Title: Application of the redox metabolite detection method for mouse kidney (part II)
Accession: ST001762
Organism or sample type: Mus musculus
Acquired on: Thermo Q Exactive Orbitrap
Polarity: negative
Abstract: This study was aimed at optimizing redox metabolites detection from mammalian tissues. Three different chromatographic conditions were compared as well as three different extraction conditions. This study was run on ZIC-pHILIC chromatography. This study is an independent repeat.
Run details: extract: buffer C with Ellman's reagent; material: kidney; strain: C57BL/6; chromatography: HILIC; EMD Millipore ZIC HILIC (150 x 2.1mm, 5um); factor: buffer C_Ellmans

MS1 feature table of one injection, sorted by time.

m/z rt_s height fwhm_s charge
129.019 794 5.5e5 15 -
96.977 794 1.7e5 50 -
143.108 797 8.7e5 20 -
311.169 797 8.1e4 93 -
116.929 799 1.1e6 22 -
84.009 799 6.3e5 7 -
394.966 799 3.7e5 5 -
192.920 801 9.3e4 88 -
143.108 807 8.6e5 9 -
394.965 810 5.4e5 4 1
124.007 810 1.1e5 9 -
90.971 814 4.9e5 9 -
89.024 814 3.6e5 91 -
173.958 814 1.9e5 87 1
135.945 816 1.0e5 140 -
324.150 818 9.6e4 17 -
264.908 818 8.5e4 30 -
345.128 821 1.4e5 16 -
323.146 823 6.0e5 21 -
84.009 823 5.9e5 33 -
154.947 823 2.9e5 84 -
237.124 823 1.6e5 120 -
198.954 825 1.5e5 249 -
394.965 826 1.4e5 4 -
90.971 827 5.2e5 20 -
213.982 827 2.9e5 28 -
140.978 827 2.8e5 136 -
129.019 829 4.8e5 24 -
232.925 829 1.8e5 75 -
174.955 831 1.4e5 74 -
394.966 833 5.1e5 6 -
364.991 839 6.4e5 5 -
351.057 839 6.0e5 5 -
257.981 839 3.1e5 6 -
346.056 839 2.6e5 6 1
94.993 840 2.4e5 94 -
96.977 840 2.0e5 10 -
362.051 841 9.8e4 6 -
367.052 841 8.1e4 5 -
100.986 842 8.3e5 28 -
154.015 842 9.4e4 76 -
124.007 843 2.4e5 10 -
146.046 843 1.3e5 10 -
105.936 845 1.1e5 134 -
313.186 846 1.2e5 14 1
394.965 846 8.2e5 3 -
90.971 846 5.3e5 7 -
274.950 846 9.2e4 3 -
185.091 848 1.1e5 22 -
117.929 849 6.4e5 7 -
213.999 851 2.2e5 75 -
116.960 851 1.4e5 348 -
91.022 852 7.5e5 9 -
394.966 853 7.3e5 3 -
114.934 854 3.4e5 10 -
293.176 854 2.9e5 279 -
129.056 854 1.6e5 126 -
163.062 854 9.2e4 119 -
134.047 854 7.8e4 73 -
117.929 857 8.2e5 7 -
122.968 857 5.5e5 87 -
100.986 858 9.5e5 6 -
96.970 858 8.2e5 31 -
274.950 858 6.2e5 4 -
90.971 858 5.7e5 40 -
124.007 858 4.7e5 4 -
257.981 858 3.3e5 5 -
146.046 858 2.4e5 6 -
115.004 858 2.3e5 6 -
290.945 858 2.0e5 9 1
346.056 858 1.9e5 3 -
132.030 858 1.4e5 6 -
394.965 864 3.7e5 3 -
274.950 864 1.0e5 3 -
272.883 864 9.8e5 200 -
74.994 866 1.3e5 58 -
143.108 867 9.9e5 37 -
244.906 867 1.1e5 19 -
258.921 869 1.4e5 207 -
276.932 869 8.2e4 13 -
229.976 872 8.6e4 15 -
394.966 873 1.9e5 3 -
381.970 875 1.7e5 22 -
213.982 876 2.2e5 31 -
117.929 878 1.1e6 10 -
143.916 878 1.6e5 157 -
510.885 878 8.1e4 21 -
143.108 879 9.3e5 9 -
94.993 879 3.2e5 42 -
178.060 881 9.8e4 22 -
394.965 881 9.6e4 3 -
100.986 882 8.0e5 25 -
273.883 882 2.3e5 140 -
235.079 882 2.1e5 25 -
118.933 882 1.0e5 166 -
131.083 884 2.8e5 25 -
73.029 884 2.6e5 117 -
240.871 884 1.3e5 107 -
99.926 884 9.7e4 64 -
229.062 884 8.3e4 19 -
153.997 885 2.4e5 30 -
195.906 887 1.1e6 234 -
122.967 887 4.4e5 7 -
84.009 888 8.9e5 37 1
114.934 888 5.2e5 127 -
192.911 888 4.2e5 187 -
76.970 888 3.2e5 138 -
196.903 888 2.8e5 217 -
316.890 888 2.5e5 60 1
183.113 888 2.2e5 25 -
378.988 888 2.0e5 19 1
96.977 888 1.6e5 48 -
301.051 888 1.3e5 27 -
279.069 888 9.1e4 10 -
234.872 888 8.8e4 27 -
237.871 888 8.7e4 75 -
394.965 891 1.9e5 3 -
238.870 891 1.2e5 21 -
290.894 893 9.9e4 13 -
100.986 894 7.6e5 13 -
91.022 894 7.5e5 10 -
105.936 897 1.1e5 108 -
156.921 897 1.1e5 70 -
143.108 899 9.3e5 6 -
196.910 899 1.0e5 117 -
90.971 900 5.3e5 10 -
89.024 900 3.6e5 81 -
274.880 900 9.3e4 57 -
185.155 900 8.0e4 177 -
96.977 903 1.5e5 16 -
117.929 905 1.0e6 12 -
84.009 909 7.1e5 15 -
100.986 911 8.0e5 19 -
222.915 911 3.8e5 285 -
205.160 911 1.1e5 293 -
143.108 912 8.4e5 6 -
91.022 914 7.2e5 10 -
117.929 918 9.8e5 12 -
143.108 918 9.8e5 9 -
320.896 918 7.9e4 61 -
204.913 921 1.8e5 277 -
298.914 921 1.0e5 226 -
91.022 924 7.3e5 6 -
121.029 926 5.6e5 206 -
178.903 929 1.6e5 201 -
220.936 929 8.6e4 55 -
91.022 930 7.1e5 6 -
96.977 930 1.6e5 12 -
117.929 933 1.0e6 4 -
143.108 933 8.8e5 6 -
122.968 933 5.7e5 51 -
94.993 935 3.9e5 34 -
91.022 936 6.7e5 6 -
117.929 938 9.1e5 6 -
96.977 938 1.4e5 9 -
100.986 939 8.5e5 48 -
90.971 942 4.8e5 12 -
138.910 942 2.1e5 201 -
262.908 942 1.8e5 171 -
156.921 942 1.2e5 49 -
143.108 944 9.4e5 12 -
101.024 944 1.4e5 46 -
111.009 944 1.2e5 148 -
294.904 944 1.1e5 150 -
84.009 947 6.9e5 10 -
281.249 947 1.9e5 3 1
350.861 948 1.4e5 102 -
90.971 953 4.9e5 16 -
117.929 954 1.1e6 6 -
118.927 954 3.1e5 214 -
96.977 957 1.6e5 16 -
169.087 957 8.1e4 40 -
256.890 957 7.8e4 34 -
143.108 960 9.5e5 21 -
117.929 962 8.8e5 12 -
180.958 962 1.7e5 278 -
310.878 962 8.4e4 18 -
138.942 967 1.0e5 230 -
91.022 969 7.5e5 39 -
96.977 969 1.6e5 9 -
175.025 973 9.6e5 9 -
100.986 973 8.0e5 7 -
75.009 975 1.6e5 458 -
117.929 976 9.3e5 6 -
74.994 976 1.4e5 240 -
100.986 978 8.2e5 7 -
122.968 978 5.5e5 106 -
246.930 978 1.5e5 46 -
334.896 978 8.3e4 96 -
112.986 984 8.5e4 352 -
117.929 985 9.5e5 9 -
96.977 985 1.4e5 46 -
149.097 990 7.7e4 58 -
156.943 991 5.2e5 402 -
117.929 993 8.5e5 9 -
91.022 996 7.5e5 12 -
89.024 996 3.7e5 61 -
140.966 999 1.6e5 322 -
238.870 999 8.2e4 6 -
91.022 1002 7.1e5 15 -
